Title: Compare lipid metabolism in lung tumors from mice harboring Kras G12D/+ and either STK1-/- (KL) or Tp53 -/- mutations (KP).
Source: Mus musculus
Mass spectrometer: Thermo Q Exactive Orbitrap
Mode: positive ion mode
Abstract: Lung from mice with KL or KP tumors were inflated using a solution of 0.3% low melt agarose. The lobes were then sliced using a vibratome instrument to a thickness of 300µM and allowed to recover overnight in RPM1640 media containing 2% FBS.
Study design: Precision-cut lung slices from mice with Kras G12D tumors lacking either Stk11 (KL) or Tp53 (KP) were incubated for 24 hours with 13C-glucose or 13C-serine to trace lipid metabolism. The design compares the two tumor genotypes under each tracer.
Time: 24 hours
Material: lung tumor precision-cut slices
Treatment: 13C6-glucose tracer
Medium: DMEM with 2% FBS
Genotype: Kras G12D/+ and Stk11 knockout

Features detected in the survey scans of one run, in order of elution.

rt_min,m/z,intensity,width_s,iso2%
12.97,863.636,2.4e6,7,-
12.97,673.590,2.4e6,5,85
12.97,679.469,2.4e6,6,-
12.97,582.496,1.4e6,3,-
12.97,790.575,1.4e6,6,-
12.97,682.480,1.3e6,5,-
12.97,864.707,1.3e6,12,-
12.97,718.597,1.3e6,6,-
12.97,637.459,1.0e6,4,-
12.97,531.462,9.9e5,23,-
12.97,709.548,8.1e5,20,-
12.97,566.514,7.9e5,7,-
12.98,773.653,8.3e6,6,11
12.98,621.485,6.7e6,5,-
12.98,808.739,3.0e6,13,20
12.98,581.493,2.3e6,6,-
12.98,819.648,2.2e6,9,-
12.98,667.570,2.0e6,5,-
12.98,867.717,1.8e6,12,-
12.98,590.514,1.8e6,5,-
12.98,852.713,1.8e6,14,-
12.98,760.621,1.7e6,7,-
12.98,668.573,1.5e6,4,-
12.98,875.787,1.1e6,26,-
12.98,867.683,9.5e5,18,-
12.98,677.604,8.2e5,4,-
12.99,669.577,2.7e6,5,96
12.99,721.608,1.3e6,4,-
12.99,762.528,8.1e5,28,-
13.00,640.602,2.4e6,12,-
13.00,846.601,1.9e6,7,-
13.00,1020.801,1.9e6,18,-
13.00,868.721,1.7e6,12,-
13.00,791.681,8.1e5,5,-
13.00,915.667,8.0e5,6,-
13.01,849.656,1.5e6,12,-
13.01,813.547,1.2e6,23,-
13.01,785.579,1.0e6,22,-
13.02,817.642,7.6e6,8,-
13.02,941.699,2.3e6,13,-
13.02,820.739,8.7e5,25,-
13.03,816.638,5.7e6,9,-
13.03,811.606,3.1e6,10,-
13.03,888.648,2.2e6,8,-
13.04,695.653,5.9e6,20,-
13.04,641.606,1.4e6,8,-
13.04,865.710,7.9e5,13,-
13.05,758.222,7.1e6,5,40
13.05,942.703,1.2e6,15,-
13.05,646.580,8.0e5,4,-
13.06,926.729,5.5e6,12,-
13.06,776.616,3.9e6,15,-
13.06,812.543,2.4e6,24,-
13.06,848.652,2.1e6,12,-
13.06,689.644,2.1e6,5,-
13.06,929.833,1.9e6,23,-
13.06,643.570,1.1e6,5,-
13.06,645.577,1.1e6,5,-
13.06,647.584,9.7e5,6,-
13.06,647.543,9.0e5,5,-
13.07,793.702,3.8e6,15,-
13.07,704.559,3.5e6,7,-
13.07,790.559,2.7e6,50,-
13.07,804.591,2.6e6,6,-
13.07,655.470,2.2e6,5,-
13.07,975.741,1.9e6,11,30
13.07,756.591,1.4e6,6,-
13.07,878.684,1.1e6,6,-
13.07,649.590,1.0e6,5,-
13.07,780.627,9.6e5,6,-
13.07,868.662,9.1e5,10,-
13.07,822.601,8.2e6,6,15
13.07,801.675,5.3e6,12,-
13.07,912.802,4.0e6,23,-
13.07,798.638,4.0e6,12,-
13.07,592.530,3.0e6,6,-
13.07,658.480,1.4e6,4,-
13.07,1048.758,1.1e6,5,-
13.07,859.666,8.7e5,7,-
13.07,757.555,8.2e5,21,-
13.08,925.725,8.2e6,12,-
13.08,767.686,1.1e6,13,-
13.08,694.598,1.0e6,7,-
13.08,780.553,8.4e5,7,-
13.08,597.486,8.4e5,7,-
13.09,666.579,4.2e6,6,-
13.09,649.519,2.5e6,6,-
13.09,798.601,2.2e6,9,-
13.09,699.553,1.2e6,4,-
13.09,702.562,1.2e6,5,-
13.09,934.785,8.2e5,17,-
13.10,667.529,6.2e6,5,14
13.10,537.488,5.8e6,5,-
13.10,689.511,5.5e6,5,-
13.10,621.577,4.2e6,5,-
13.10,692.521,2.9e6,5,-
13.10,572.525,2.6e6,5,-
13.10,540.498,2.6e6,5,-
13.10,643.548,2.3e6,6,-
13.10,782.596,2.3e6,5,-
13.10,697.607,1.7e6,6,-
13.10,914.809,1.0e6,21,-
13.10,832.775,9.9e5,20,-
13.10,754.537,9.2e5,22,-
13.10,829.679,8.9e5,11,-
13.10,629.604,8.5e5,4,-
13.10,647.501,8.1e5,5,-
13.11,619.570,2.7e6,5,-
13.11,590.553,2.1e6,5,-
13.11,821.651,1.4e6,12,-
13.11,1211.013,1.3e6,4,-
13.11,582.526,1.2e6,6,-
13.11,1034.910,8.6e5,20,-
13.12,596.524,7.7e6,6,-
13.12,841.651,4.9e6,11,-
13.12,623.584,3.9e6,6,-
13.12,670.540,3.0e6,6,-
13.12,617.563,2.6e6,5,-
13.12,977.836,2.5e6,22,-
13.12,652.528,1.7e6,5,-
13.12,739.587,1.5e6,9,-
13.12,802.678,1.2e6,10,-
13.12,1208.004,9.0e5,4,-
13.13,822.637,8.3e6,10,-
13.13,642.545,4.6e6,6,-
13.13,625.590,3.8e6,6,-
13.13,1122.774,3.7e6,5,-
13.13,631.469,2.6e6,6,-
13.13,634.480,2.0e6,4,-
13.13,588.547,2.0e6,5,-
13.13,586.540,1.9e6,5,-
13.13,592.560,1.5e6,5,-
13.13,650.522,1.2e6,5,-
13.13,835.758,1.2e6,18,-
13.13,584.534,1.2e6,3,-
13.13,533.493,1.0e6,8,-
13.13,583.530,9.7e5,4,-
13.14,843.658,2.0e6,9,42
13.14,836.543,1.6e6,26,-
13.15,710.571,3.8e6,12,-
13.15,821.711,1.9e6,7,108
13.15,1001.836,1.4e6,25,-
13.15,764.676,9.8e5,14,-
13.15,784.582,8.4e5,7,-
13.16,835.666,5.8e6,7,-
13.16,802.632,5.0e6,8,-
13.16,818.702,4.0e6,8,-
13.16,819.705,3.6e6,6,-
13.16,872.616,2.6e6,6,-
13.16,825.724,2.5e6,6,83
13.16,842.655,1.7e6,10,-
13.16,829.737,1.4e6,5,-
13.16,917.674,8.2e5,6,-
13.17,976.833,3.8e6,21,-
13.17,587.548,1.2e6,8,-
13.17,831.744,9.4e5,5,-
13.17,987.906,7.9e5,19,-
13.18,914.664,3.2e6,6,21
13.18,802.573,1.2e6,14,-
13.18,1000.758,1.1e6,5,-
13.18,828.735,1.1e6,5,-
13.19,928.824,6.4e6,17,-
13.19,962.911,1.6e6,24,-
13.19,681.485,1.0e6,6,-
13.20,625.519,7.1e6,6,15
13.20,665.511,5.7e6,6,-
13.20,628.529,4.5e6,5,-
13.20,806.604,1.7e6,9,-
13.20,978.839,1.0e6,18,-
13.21,825.684,5.0e6,7,20
13.21,668.521,3.8e6,6,-
13.21,698.255,3.4e6,5,33
13.21,1000.833,2.1e6,20,-
13.21,1276.354,2.0e6,7,97
13.21,1098.774,1.5e6,5,-
13.21,640.530,1.2e6,4,-
13.21,796.739,1.2e6,15,-
13.21,884.770,1.2e6,11,-
13.21,714.585,1.1e6,12,-
13.21,933.810,9.8e5,16,-
13.21,583.508,8.7e5,5,-
13.21,1001.759,7.9e5,7,-
13.21,772.621,5.9e6,8,-
13.21,664.623,3.7e6,5,-
13.21,620.597,2.0e6,5,-
13.21,951.740,1.8e6,6,-
13.21,666.545,1.8e6,5,-
13.21,806.646,8.9e5,5,-
13.22,711.575,1.8e6,13,106
13.22,775.668,1.1e6,6,-
13.23,884.797,1.5e6,13,-
13.23,608.527,1.3e6,4,-
13.23,963.914,1.2e6,16,-
13.23,1012.928,1.1e6,16,-
13.24,848.616,6.1e6,6,18
13.24,901.725,5.1e6,9,-
13.24,598.540,3.7e6,6,-
13.24,613.519,1.5e6,5,-
13.24,626.572,1.4e6,7,-
13.24,931.772,1.3e6,16,-
